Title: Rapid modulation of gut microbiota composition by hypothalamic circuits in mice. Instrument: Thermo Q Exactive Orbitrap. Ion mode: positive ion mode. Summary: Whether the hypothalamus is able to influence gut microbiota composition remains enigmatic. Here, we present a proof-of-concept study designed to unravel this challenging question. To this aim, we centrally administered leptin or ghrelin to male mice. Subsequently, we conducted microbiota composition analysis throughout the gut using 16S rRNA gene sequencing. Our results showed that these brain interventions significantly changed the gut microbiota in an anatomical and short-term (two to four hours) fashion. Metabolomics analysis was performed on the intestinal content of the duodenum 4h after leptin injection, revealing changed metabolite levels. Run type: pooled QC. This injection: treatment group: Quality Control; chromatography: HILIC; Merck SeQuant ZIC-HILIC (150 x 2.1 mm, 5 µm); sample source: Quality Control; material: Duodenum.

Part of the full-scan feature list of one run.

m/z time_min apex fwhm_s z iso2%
124.1001 15.23 1.3e6 19 - -
72.0809 15.23 1.1e6 103 1 -
86.0964 15.23 9.1e5 19 - -
156.0720 15.23 6.3e5 29 - -
61.0399 15.23 5.7e5 77 - -
114.0624 15.23 4.8e5 100 - -
94.0621 15.23 4.6e5 13 - -
114.0339 15.23 1.6e5 61 - -
148.0426 15.23 1.5e5 42 - -
138.1157 15.23 1.3e5 23 - -
110.0600 15.23 1.1e5 116 - -
129.1046 15.23 1.1e5 35 - -
106.0685 15.23 1.0e5 302 - -
345.2491 15.23 1.0e5 19 - -
152.0541 15.23 1.0e5 32 - -
79.0430 15.23 9.0e4 32 - -
162.0583 15.23 5.4e4 26 - -
171.1127 15.23 4.7e4 380 - -
87.0441 15.23 4.5e4 23 - -
170.1175 15.23 3.8e4 482 - -
168.0655 15.23 3.8e4 52 - -
152.1182 15.23 3.8e4 19 - -
176.1281 15.23 3.7e4 42 - -
214.2528 15.23 3.3e4 19 - -
136.0618 15.29 1.6e6 305 1 -
132.0768 15.29 1.3e6 29 - -
74.0601 15.29 1.1e6 81 - -
146.0811 15.29 7.8e5 29 1 -
133.0316 15.29 1.7e5 39 - -
157.0972 15.29 1.1e5 308 - -
130.1226 15.29 9.5e4 495 - -
326.0042 15.29 8.8e4 32 - -
122.0271 15.29 6.0e4 35 - -
186.1236 15.29 5.6e4 93 - -
185.0920 15.29 5.6e4 129 - -
432.2802 15.29 5.6e4 151 - -
397.2187 15.29 5.5e4 13 - -
228.1284 15.29 5.4e4 35 - -
214.1186 15.29 5.1e4 29 - -
348.2890 15.29 4.6e4 55 - -
138.0429 15.29 4.5e4 32 - -
218.1498 15.29 4.4e4 142 - -
326.3050 15.29 4.4e4 42 - -
172.1331 15.29 4.2e4 42 - -
355.3396 15.29 4.1e4 58 - -
355.2832 15.29 3.7e4 42 - -
112.0393 15.29 3.4e4 32 - -
240.1704 15.34 5.0e5 16 - -
114.0627 15.34 4.3e5 48 - -
144.1019 15.34 2.3e5 68 - -
326.1818 15.34 2.3e5 13 - -
164.9205 15.34 7.5e4 42 - -
192.1019 15.34 7.4e4 42 - -
183.1128 15.34 4.2e4 23 - -
109.0761 15.34 3.9e4 110 - -
204.1230 15.34 3.8e4 35 - -
319.1397 15.40 9.3e5 16 - -
188.1393 15.40 1.8e5 26 - -
376.2956 15.40 1.5e5 42 1 -
184.1080 15.40 7.7e4 42 - -
158.9124 15.40 5.9e4 45 - -
134.1176 15.40 4.0e4 360 - -
222.0291 15.40 3.4e4 26 - -
188.0917 15.40 2.8e4 26 - -
416.2612 15.45 1.7e5 10 - -
359.2396 15.45 1.4e5 16 - -
375.2347 15.45 1.2e5 29 - -
150.0775 15.45 1.0e5 325 - -
166.0805 15.45 8.4e4 116 - -
200.1030 15.45 6.6e4 42 - -
388.3052 15.45 6.5e4 193 - -
332.2368 15.45 6.4e4 13 - -
150.1125 15.45 5.7e4 61 - -
476.3059 15.45 4.9e4 22 - -
506.4925 15.45 4.9e4 97 - -
186.0873 15.45 4.9e4 129 - -
307.2821 15.45 4.8e4 81 - -
103.9553 15.45 4.6e4 74 - -
390.2996 15.45 4.4e4 52 - -
222.1344 15.45 4.2e4 35 - -
380.3266 15.45 4.1e4 116 - -
207.0876 15.45 3.9e4 129 - -
146.0600 15.45 3.9e4 42 - -
212.1392 15.45 3.6e4 58 - -
317.2181 15.50 3.9e5 16 - -
361.2440 15.50 2.2e5 16 - -
389.2500 15.50 1.0e5 32 - -
174.1237 15.50 6.0e4 193 - -
137.1073 15.50 4.5e4 58 - -
230.2113 15.50 4.0e4 32 - -
291.0324 15.50 3.4e4 42 - -
183.0877 15.50 3.1e4 68 - -
138.0582 15.50 3.1e4 22 - -
190.0974 15.56 2.1e5 19 - -
347.2285 15.56 2.0e5 13 - -
81.0424 15.56 1.2e5 164 - -
356.1925 15.56 9.0e4 19 - -
89.0791 15.56 4.7e4 665 - -
168.0254 15.56 3.9e4 29 - -
107.0604 15.56 3.6e4 71 - -
85.0761 15.56 3.3e4 29 - -
308.2944 15.56 3.0e4 13 - -
288.2027 15.61 1.6e6 32 1 -
227.1250 15.61 5.8e5 80 - -
114.0996 15.61 1.5e5 74 - -
478.7434 15.61 1.1e5 13 - -
192.0617 15.61 8.2e4 64 - -
442.2768 15.61 5.2e4 19 - -
72.0445 15.61 3.3e4 55 - -
110.0083 15.61 3.3e4 35 - -
217.1046 15.61 3.0e4 26 - -
383.2033 15.66 1.5e5 16 - -
153.0328 15.66 1.1e5 45 - -
385.2731 15.66 5.6e4 26 - -
199.9753 15.66 5.0e4 42 - -
91.0883 15.66 2.9e4 35 - -
152.0386 15.72 3.7e4 26 - -
94.0451 15.72 3.6e4 55 - -
255.1449 15.82 9.4e5 13 - -
374.2394 15.82 1.0e5 35 - -
414.2706 15.82 7.7e4 13 - -
464.2536 15.82 7.5e4 13 - -
151.0352 15.88 6.7e5 61 1 -
107.9669 15.88 3.1e5 45 - -
347.2285 15.88 2.2e5 16 - -
165.0509 15.88 2.1e5 48 - -
388.2547 15.88 1.9e5 19 - -
361.2442 15.88 1.1e5 16 - -
123.0997 15.88 7.6e4 135 - -
210.1124 15.88 6.9e4 23 - -
142.9480 15.88 5.3e4 45 - -
371.2397 15.88 4.4e4 29 - -
241.1544 15.88 3.7e4 55 - -
123.0402 15.88 3.2e4 26 - -
172.9563 15.88 3.2e4 19 - -
170.0923 15.93 1.7e6 16 1 -
271.1523 15.93 4.1e5 16 2 -
541.2979 15.93 1.5e5 13 - -
260.1966 15.99 1.5e6 13 - -
114.0624 15.99 3.3e5 42 - -
418.2656 15.99 1.7e5 16 - -
280.6734 15.99 1.3e5 13 - -
492.2415 15.99 8.7e4 26 - -
80.9480 15.99 6.4e4 45 - -
158.9640 15.99 4.8e4 39 - -
95.0564 15.99 4.2e4 171 - -
214.1549 15.99 3.3e4 42 - -
83.0500 15.99 3.1e4 39 - -
259.0856 16.04 1.6e6 13 - -
141.1134 16.04 7.1e5 55 - -
114.0623 16.04 2.9e5 90 - -
82.0525 16.04 7.9e4 23 - -
202.1550 16.04 5.8e4 97 - -
312.1774 16.09 1.3e5 35 - -
331.2081 16.09 9.4e4 13 - -
324.1662 16.09 8.9e4 16 - -
205.1187 16.09 8.1e4 13 - -
224.0514 16.09 6.1e4 13 - -
178.0586 16.15 1.6e6 16 1 -
118.0791 16.15 1.4e6 16 - -
164.0846 16.15 6.8e5 16 - -
157.0738 16.15 5.1e5 16 - -
187.0698 16.15 5.1e5 16 - -
83.0579 16.15 4.1e5 42 - -
164.0908 16.15 1.8e5 16 - -
93.0448 16.15 1.4e5 23 - -
256.0013 16.15 1.2e5 19 - -
269.1352 16.15 1.1e5 16 - -
339.1423 16.15 8.1e4 16 - -
167.0924 16.15 5.7e4 32 - -
156.0821 16.20 2.7e5 16 - -
200.0405 16.20 2.7e5 19 - -
306.1591 16.20 2.4e5 13 - -
317.2180 16.20 1.6e5 13 - -
348.2893 16.20 3.5e4 142 - -
308.2944 16.20 3.0e4 29 - -
274.2122 16.25 1.8e5 16 - -
409.2442 16.25 1.6e5 13 - -
209.0518 16.25 1.0e5 26 - -
343.2332 16.25 4.7e4 26 - -
216.0144 16.25 4.0e4 16 - -
216.1957 16.25 2.9e4 42 - -
74.0601 16.31 8.9e5 106 - -
123.0553 16.31 8.3e5 55 - -
283.1031 16.31 2.6e4 26 - -
104.0706 16.36 1.3e6 87 - -
107.9668 16.36 3.4e5 16 - -
124.0869 16.36 2.6e5 22 - -
114.0338 16.36 1.2e5 26 - -
345.2237 16.36 1.0e5 16 - -
75.0571 16.36 3.6e4 71 - -
353.2676 16.36 3.5e4 13 - -
174.1125 16.36 3.1e4 26 - -
161.1284 16.42 3.1e5 13 - -
114.0625 16.42 2.6e5 113 - -
347.2285 16.42 2.5e5 16 - -
83.0404 16.42 1.7e5 48 - -
253.1292 16.42 1.4e5 23 - -
278.1530 16.42 1.2e5 16 - -
511.0964 16.42 5.7e4 19 - -
292.2267 16.42 5.0e4 19 - -
132.1063 16.42 4.9e4 22 - -
227.1388 16.42 3.7e4 26 - -
114.0752 16.42 3.7e4 58 - -
195.1129 16.42 3.5e4 52 - -
267.1716 16.42 3.2e4 35 - -
230.2114 16.42 2.6e4 32 - -
132.0768 16.47 1.4e6 13 - -
79.9898 16.47 1.4e6 45 - -
175.1438 16.47 1.2e6 13 1 -
162.1124 16.47 6.7e5 13 - -
489.1145 16.47 4.5e5 16 - -
258.1098 16.47 2.0e5 13 - -
303.2024 16.47 1.8e5 13 - -
160.1333 16.47 1.4e5 13 - -
204.1228 16.47 1.3e5 26 - -
207.1089 16.47 1.3e5 16 - -
152.0221 16.47 1.3e5 19 - -
219.0827 16.47 1.3e5 16 - -
74.0713 16.47 1.1e5 16 - -
213.0746 16.47 1.1e5 13 - -
358.1845 16.47 8.6e4 13 - -
212.1392 16.47 6.8e4 23 - -
138.0550 16.47 4.9e4 700 - -
160.1080 16.47 4.1e4 84 - -
138.0429 16.47 3.8e4 58 - -
185.1160 16.47 3.7e4 13 - -
197.1009 16.52 1.0e6 19 1 -
349.2302 16.52 8.3e5 13 - -
176.1165 16.52 6.6e5 13 - -
130.0975 16.52 2.9e5 13 - -
146.1652 16.52 2.8e5 16 - -
184.1239 16.52 2.5e5 13 - -
371.2121 16.52 1.8e5 13 - -
158.0924 16.52 1.7e5 16 - -
83.0806 16.52 1.6e5 61 - -
184.1443 16.52 9.8e4 16 - -
275.0435 16.52 9.7e4 13 - -
184.1298 16.52 8.3e4 13 - -
260.0964 16.52 7.9e4 16 - -
140.0704 16.52 6.7e4 39 - -
112.0588 16.52 5.5e4 26 - -
274.1870 16.57 7.4e5 23 1 -
375.2344 16.57 2.2e5 13 - -
361.1979 16.57 1.3e5 13 - -
295.0680 16.57 4.9e4 13 - -
83.0668 16.57 3.6e4 42 - -
390.2996 16.57 3.5e4 55 - -
355.3394 16.57 3.3e4 23 - -
294.2269 16.57 3.1e4 19 - -
170.0923 16.63 9.1e5 16 - -
181.1334 16.63 1.0e5 39 - -
257.1241 16.68 7.2e5 16 - -
246.1810 16.68 3.6e5 16 - -
338.1817 16.68 1.6e5 13 - -
260.1715 16.68 1.6e5 26 - -
317.2181 16.74 2.2e5 16 - -
142.9385 16.74 9.3e4 23 - -
199.1315 16.74 6.2e4 13 - -
148.0870 16.74 3.9e4 35 - -
81.0473 16.79 1.1e5 64 - -
114.0344 16.79 9.3e4 29 - -
249.0957 16.79 9.1e4 10 - -
186.1236 16.79 6.7e4 29 - -
192.9444 16.79 6.1e4 13 - -
333.1918 16.79 5.9e4 13 - -
338.2070 16.79 5.9e4 13 - -
107.0604 16.79 3.3e4 58 - -
570.3244 16.85 4.5e5 19 1 -
347.2285 16.85 1.5e5 19 - -
110.0600 16.85 9.3e4 39 - -
95.0576 16.85 3.5e4 29 - -
111.0553 16.90 1.1e6 13 - -
214.6469 16.90 6.9e5 16 2 -
118.0662 16.90 5.7e5 13 - -
176.1133 16.90 2.7e5 29 - -
242.6417 16.90 2.0e5 16 2 -
147.1066 16.90 2.0e5 16 - -
333.2130 16.90 1.5e5 13 - -
120.0948 16.90 1.2e5 132 - -
373.2189 16.90 8.9e4 13 - -
183.1127 16.90 6.3e4 32 - -
190.1073 16.90 6.2e4 90 - -
227.1388 16.90 5.1e4 196 - -
136.0427 16.90 4.6e4 45 - -
288.2280 16.90 4.3e4 22 - -
156.1019 16.90 3.7e4 411 - -
211.1076 16.90 3.7e4 45 - -
357.2493 16.95 1.3e6 13 1 -
150.0583 16.95 1.2e6 58 - -
144.9822 16.95 1.0e6 26 - -
136.0482 16.95 7.0e5 22 1 -
141.1135 16.95 6.1e5 48 - -
137.1035 16.95 5.6e5 13 - -
272.1714 16.95 4.6e5 13 - -
232.1654 16.95 4.4e5 10 - -
169.0945 16.95 3.4e5 16 - -
129.1022 16.95 3.2e5 39 - -
146.1652 16.95 3.2e5 16 - -
154.1236 16.95 2.8e5 13 - -
156.0721 16.95 2.6e5 48 - -
187.1804 16.95 2.6e5 13 - -
148.1099 16.95 2.4e5 13 - -
191.0767 16.95 2.3e5 19 - -
343.2084 16.95 2.2e5 16 - -
216.2069 16.95 1.8e5 13 - -
247.0375 16.95 1.6e5 13 - -
347.1371 16.95 1.2e5 13 - -
315.2004 16.95 1.2e5 13 - -
114.0334 16.95 9.9e4 48 - -
114.0553 16.95 7.3e4 68 - -
269.0194 16.95 5.3e4 13 - -
237.0086 16.95 5.2e4 13 - -
267.0620 16.95 5.1e4 13 - -
288.6662 16.95 5.1e4 13 - -
209.1030 16.95 4.5e4 26 - -
264.0276 16.95 4.5e4 13 - -
228.1706 16.95 3.9e4 19 - -
199.0909 16.95 3.8e4 13 - -
79.0430 16.95 3.2e4 93 - -
173.1285 17.01 1.6e5 22 - -
462.2668 17.01 7.3e4 13 - -
142.0975 17.01 4.1e4 161 - -
242.1861 17.01 4.0e4 42 - -
308.2946 17.01 3.4e4 68 - -
113.0903 17.01 3.1e4 52 - -
156.0655 17.01 2.7e4 29 - -
369.2494 17.06 3.4e5 19 1 -
104.1070 17.11 1.5e6 16 - -
185.1284 17.11 1.1e6 19 2 -
246.1810 17.11 7.0e5 19 1 -
258.1098 17.11 1.4e5 16 - -
115.0725 17.11 4.0e4 222 - -
95.0636 17.11 3.4e4 32 - -
123.5943 17.17 1.7e5 13 - -
205.1547 17.17 1.4e5 16 - -
241.1292 17.17 1.2e5 13 - -
506.3003 17.17 4.2e4 13 - -
160.1080 17.17 3.9e4 334 - -
75.0571 17.17 3.2e4 347 - -
257.1242 17.22 4.3e5 13 - -
329.1929 17.22 1.1e5 13 - -
475.2409 17.22 9.6e4 13 - -
126.1278 17.22 2.7e4 45 - -
144.9822 17.27 1.1e6 23 - -
260.1967 17.27 3.1e5 16 - -
110.0599 17.27 9.9e4 16 - -
345.2127 17.27 7.7e4 19 - -
177.0611 17.27 7.0e4 13 - -
95.0563 17.27 3.3e4 64 - -
115.0866 17.33 4.5e5 80 - -
317.1929 17.33 2.2e5 13 - -
70.0653 17.33 1.4e5 267 - -
244.1654 17.33 1.1e5 10 - -
187.1441 17.33 5.5e4 13 - -
338.1818 17.38 1.3e5 16 - -
135.0878 17.38 6.8e4 87 - -
228.1284 17.38 3.7e4 97 - -
137.1073 17.38 3.3e4 109 - -
85.0841 17.38 3.0e4 39 - -
114.0997 17.43 7.4e4 32 - -
83.0516 17.43 4.0e4 29 - -
168.0655 17.43 3.4e4 58 - -
170.1287 17.43 3.1e4 23 - -
83.0804 17.54 1.3e5 39 - -
214.1185 17.54 4.4e4 734 - -
114.0741 17.54 4.3e4 183 - -
284.1350 17.60 2.3e5 13 - -
230.2113 17.60 4.0e4 42 - -
103.1230 17.60 3.9e4 39 - -
85.0761 17.60 3.3e4 48 - -
134.1063 17.60 2.9e4 48 - -
288.2278 17.65 2.7e5 13 - -
243.1085 17.65 1.7e5 26 - -
217.1545 17.65 6.8e4 154 - -
186.0762 17.65 3.1e4 55 - -
213.0981 17.70 7.2e5 16 - -
128.0706 17.70 5.7e5 96 1 -
270.1194 17.70 2.0e5 19 - -
144.6177 17.70 1.2e5 13 - -
213.6391 17.70 7.7e4 13 - -
235.0799 17.70 7.4e4 16 - -
192.0767 17.70 5.4e4 222 - -
298.2736 17.70 3.8e4 32 - -
224.1280 17.70 3.7e4 19 - -
210.1236 17.70 3.7e4 125 - -
136.0427 17.70 3.4e4 103 - -
196.1081 17.70 3.1e4 29 - -
222.1343 17.70 3.0e4 119 - -
156.1131 17.70 2.6e4 68 - -
289.1866 17.76 1.4e5 13 - -
110.0599 17.76 9.1e4 23 - -
265.0904 17.81 5.6e4 16 - -
295.2264 17.81 4.1e4 32 - -
284.1714 17.81 3.9e4 71 - -
400.2954 17.81 3.7e4 45 - -
173.0434 17.81 3.7e4 135 - -
241.1544 17.81 3.2e4 48 - -
195.1129 17.81 3.1e4 100 - -
333.1876 17.81 3.0e4 23 - -
